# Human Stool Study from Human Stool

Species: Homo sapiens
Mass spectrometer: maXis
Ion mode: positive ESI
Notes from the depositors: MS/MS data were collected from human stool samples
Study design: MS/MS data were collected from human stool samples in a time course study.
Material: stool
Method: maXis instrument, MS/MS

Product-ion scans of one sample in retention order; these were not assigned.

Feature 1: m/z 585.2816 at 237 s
++++ (above 50% of base peak) at m/z 585.277.
++ (5-20%) at m/z 102.051, 133.064, 155.066, 201.119, 244.091, 290.130, 459.141, 541.138, 565.251.

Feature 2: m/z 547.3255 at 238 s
++++ (above 50% of base peak) at m/z 129.101, 133.083.
+++ (20-50%) at m/z 131.069, 136.073, 149.061, 164.067, 177.107, 180.100, 215.133, 237.083.

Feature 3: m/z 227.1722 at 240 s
++++ (above 50% of base peak) at m/z 107.048, 110.070.
+++ (20-50%) at m/z 93.044, 133.063.
++ (5-20%) at m/z 108.049, 124.075, 127.092, 144.075, 156.070, 176.071.

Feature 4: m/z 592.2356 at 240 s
++++ (above 50% of base peak) at m/z 592.234.
+++ (20-50%) at m/z 145.088, 180.100, 201.124, 256.089, 258.108, 301.149, 303.165, 304.174, 338.106.

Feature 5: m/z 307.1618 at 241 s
++++ (above 50% of base peak) at m/z 136.074, 138.090, 164.068.
++ (5-20%) at m/z 122.060, 124.073, 137.078, 152.068, 165.072, 176.063, 182.082.

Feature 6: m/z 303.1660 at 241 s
++++ (above 50% of base peak) at m/z 124.067, 180.098.
+++ (20-50%) at m/z 116.064, 120.078, 135.079, 137.058, 164.072, 187.074, 192.098, 211.069.

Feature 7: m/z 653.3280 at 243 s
++++ (above 50% of base peak) at m/z 653.327.
++ (5-20%) at m/z 136.076.
+ (below 5%) at m/z 180.095, 181.046, 199.077, 215.137, 263.137, 293.103, 319.174, 537.215.

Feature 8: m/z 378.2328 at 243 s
++++ (above 50% of base peak) at m/z 120.080, 139.041, 217.132.
+++ (20-50%) at m/z 153.050, 159.074, 166.125, 172.111, 180.100, 181.049, 346.150.

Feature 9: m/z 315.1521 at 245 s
++++ (above 50% of base peak) at m/z 233.069, 255.064, 315.153.
+++ (20-50%) at m/z 145.020, 150.090, 174.067, 180.095, 271.125, 272.127, 277.093.

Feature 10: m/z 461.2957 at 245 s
++++ (above 50% of base peak) at m/z 415.293, 461.296.
+++ (20-50%) at m/z 137.060, 173.128, 180.100, 187.106, 215.131, 332.220, 350.130, 459.204.

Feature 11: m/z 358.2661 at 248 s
++++ (above 50% of base peak) at m/z 299.051.
+++ (20-50%) at m/z 300.055, 328.103, 346.113.
++ (5-20%) at m/z 144.078, 180.101, 199.179, 245.182, 267.091, 281.046.

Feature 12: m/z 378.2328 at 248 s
++++ (above 50% of base peak) at m/z 120.080.
++ (5-20%) at m/z 121.084, 172.110, 176.103, 180.100, 183.146, 188.069, 217.133, 219.148, 279.169.

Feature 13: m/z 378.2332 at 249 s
++++ (above 50% of base peak) at m/z 120.080.
+++ (20-50%) at m/z 219.147.
++ (5-20%) at m/z 103.052, 144.076, 188.075, 217.135, 223.069, 233.159, 257.067, 279.159.

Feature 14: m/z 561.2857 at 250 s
++++ (above 50% of base peak) at m/z 180.100, 418.190, 436.207.
+++ (20-50%) at m/z 136.072, 201.121, 215.137, 291.131, 303.164, 348.192, 437.201.

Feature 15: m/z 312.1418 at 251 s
++++ (above 50% of base peak) at m/z 124.074.
+++ (20-50%) at m/z 138.090, 166.085.
++ (5-20%) at m/z 125.081, 167.089, 177.109, 180.103, 194.112, 206.115, 234.108.

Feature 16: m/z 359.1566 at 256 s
++++ (above 50% of base peak) at m/z 204.061, 359.154.
+++ (20-50%) at m/z 147.087, 180.101, 205.067, 211.077, 235.066, 239.072, 251.102, 296.092.

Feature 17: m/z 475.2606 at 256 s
++++ (above 50% of base peak) at m/z 181.102, 475.261.
+++ (20-50%) at m/z 120.081, 136.076, 166.085, 215.137, 229.152, 237.098, 273.145, 368.262.

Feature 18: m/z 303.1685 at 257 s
++++ (above 50% of base peak) at m/z 180.102.
+++ (20-50%) at m/z 138.092.
++ (5-20%) at m/z 107.050, 107.071, 120.078, 121.087, 124.077, 179.090, 181.106, 256.094.

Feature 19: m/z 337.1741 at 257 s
++++ (above 50% of base peak) at m/z 164.070.
+++ (20-50%) at m/z 136.075.
++ (5-20%) at m/z 124.076, 165.074, 181.106, 182.080.
+ (below 5%) at m/z 137.081, 162.092, 180.098, 183.083.

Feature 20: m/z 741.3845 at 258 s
++++ (above 50% of base peak) at m/z 741.387.
++ (5-20%) at m/z 164.070, 180.099, 188.072, 294.106, 332.142.
+ (below 5%) at m/z 139.042, 159.111, 243.093, 724.307.

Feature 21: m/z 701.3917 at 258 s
++++ (above 50% of base peak) at m/z 701.393.
+ (below 5%) at m/z 133.084, 137.057, 166.083, 180.100, 188.068, 229.154, 294.112, 698.366, 699.262.

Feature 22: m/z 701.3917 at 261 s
++++ (above 50% of base peak) at m/z 701.390.
++ (5-20%) at m/z 187.070, 188.077, 268.168, 276.134, 296.162, 334.143, 377.175, 405.176, 699.316.

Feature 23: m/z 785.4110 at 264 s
++++ (above 50% of base peak) at m/z 785.413.
++ (5-20%) at m/z 138.089, 166.085, 180.101, 186.092, 229.155, 303.171, 316.138, 320.139, 783.334.

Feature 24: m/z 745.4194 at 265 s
++++ (above 50% of base peak) at m/z 745.420.
+ (below 5%) at m/z 120.080, 133.085, 180.102, 269.118, 303.168, 344.184, 359.165, 515.279, 743.349.

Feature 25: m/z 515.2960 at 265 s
++++ (above 50% of base peak) at m/z 225.134, 390.211.
+++ (20-50%) at m/z 180.102, 391.216, 515.295.
++ (5-20%) at m/z 110.071, 162.100, 213.133, 372.203, 373.186.

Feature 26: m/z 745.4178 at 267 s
++++ (above 50% of base peak) at m/z 745.423.
++ (5-20%) at m/z 133.061, 133.086, 180.100, 255.145, 303.160, 321.091, 336.115, 742.347, 743.298.

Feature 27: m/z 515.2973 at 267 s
++++ (above 50% of base peak) at m/z 136.078, 180.104, 209.133, 225.135, 390.212, 391.221, 515.298.
+++ (20-50%) at m/z 166.084, 215.141, 372.198.

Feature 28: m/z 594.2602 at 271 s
++++ (above 50% of base peak) at m/z 292.096.
+++ (20-50%) at m/z 180.101.
++ (5-20%) at m/z 262.091, 287.143, 290.133, 293.096, 303.170, 343.166, 468.188, 594.257.

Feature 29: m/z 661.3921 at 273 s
++++ (above 50% of base peak) at m/z 180.103, 215.141.
+++ (20-50%) at m/z 185.086, 187.106, 233.164, 243.172, 261.162, 300.143, 302.179, 303.173.

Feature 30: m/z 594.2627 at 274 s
++++ (above 50% of base peak) at m/z 292.098, 343.167.
+++ (20-50%) at m/z 180.101.
++ (5-20%) at m/z 120.081, 290.139, 293.102, 303.171, 344.168, 450.203, 469.229.
